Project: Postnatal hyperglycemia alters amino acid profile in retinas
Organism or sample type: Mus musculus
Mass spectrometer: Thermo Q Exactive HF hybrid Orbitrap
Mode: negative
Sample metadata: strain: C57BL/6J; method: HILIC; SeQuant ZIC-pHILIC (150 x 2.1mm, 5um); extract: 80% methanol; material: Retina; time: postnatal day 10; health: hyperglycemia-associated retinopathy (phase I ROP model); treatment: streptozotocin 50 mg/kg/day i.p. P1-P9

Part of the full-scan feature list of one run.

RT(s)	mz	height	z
1038	118.9503	3.4e4	-
1039	147.0287	4.2e4	-
1039	136.9609	2.9e4	-
1040	158.9429	1.1e5	-
1040	216.9182	1.9e4	-
1042	124.0061	1.1e5	-
1042	264.9079	3.8e4	-
1042	91.0287	1.8e4	-
1043	107.0351	1.4e5	-
1043	216.9277	2.4e4	-
1045	94.9625	2.6e4	-
1045	258.8906	1.8e4	-
1047	145.0508	2.0e4	-
1050	196.9279	2.7e4	-
1052	213.0009	2.3e4	-
1054	94.9965	2.1e4	-
1057	260.8919	2.2e4	-
1057	171.0741	2.0e4	-
1061	180.9510	2.3e4	-
1061	91.0388	2.0e4	-
1064	93.0177	4.1e4	-
1065	94.9959	2.8e4	-
1065	98.9656	2.0e4	-
1075	145.0508	1.9e4	-
1076	91.0388	2.0e4	-
1081	94.9624	2.8e4	-
1085	449.1047	1.0e5	1
1085	196.9280	2.2e4	-
1086	224.0481	3.2e4	2
1086	159.1128	3.1e4	-
1086	94.9629	2.5e4	-
1086	194.9389	2.3e4	-
1086	208.9338	1.9e4	-
1086	471.0867	1.9e4	-
1090	93.0177	4.2e4	-
1093	153.0658	3.2e4	-
1095	117.9274	2.3e4	-
1095	195.9049	2.0e4	-
1099	306.1667	8.0e4	1
1099	236.9208	2.1e4	-
1100	244.1661	3.9e4	-
1102	94.9960	2.9e4	-
1102	194.9388	2.3e4	-
1102	98.9656	1.8e4	-
1104	158.9334	4.4e4	-
1106	323.1456	3.1e4	-
1106	91.0383	1.8e4	-
1107	280.8729	1.8e4	-
1110	194.9388	2.3e4	-
1111	114.9351	5.6e4	-
1114	134.9719	3.1e4	-
1115	222.9142	6.9e4	-
1115	112.9360	5.1e4	-
1117	224.9151	7.8e4	-
1121	192.9187	2.4e4	-
1122	228.9312	1.5e5	-
1122	334.8959	3.2e4	-
1124	156.9420	1.0e5	-
1124	93.0177	4.4e4	-
1124	262.9070	4.1e4	-
1124	328.8789	2.9e4	-
1124	224.9057	2.9e4	-
1124	91.0386	1.9e4	-
1125	268.9240	2.2e4	-
1125	272.9213	1.8e4	-
1126	206.9491	3.2e4	-
1128	294.9031	4.8e4	-
1128	94.9624	2.7e4	-
1132	106.0398	1.7e5	-
1132	107.0351	4.0e4	-
1132	109.0395	3.1e4	-
1132	91.0386	1.9e4	-
1133	174.9542	3.8e4	-
1136	114.9351	5.1e4	-
1136	94.9962	2.8e4	-
1139	96.9762	8.9e4	-
1140	106.0398	8.6e4	-
1142	93.0177	4.5e4	-
1142	91.0386	2.1e4	-
1143	98.9656	2.0e4	-
1143	287.0292	1.8e4	-
1143	194.9388	1.8e4	-
1145	327.0310	2.2e4	-
1145	91.0365	1.8e4	-
1146	285.0377	2.7e4	-
1146	320.0620	2.1e4	-
1146	170.9959	2.0e4	-
1147	169.0972	5.7e4	-
1147	157.1222	5.5e4	-
1147	154.0610	4.8e4	-
1147	94.9958	2.8e4	-
1149	291.0547	8.1e4	1
1149	237.1238	5.7e4	1
1149	145.0649	4.7e4	-
1149	357.0265	4.5e4	-
1149	287.0386	4.4e4	-
1149	94.9623	2.9e4	-
1149	165.0394	2.8e4	-
1149	265.0474	2.1e4	-
1150	251.0620	8.1e4	-
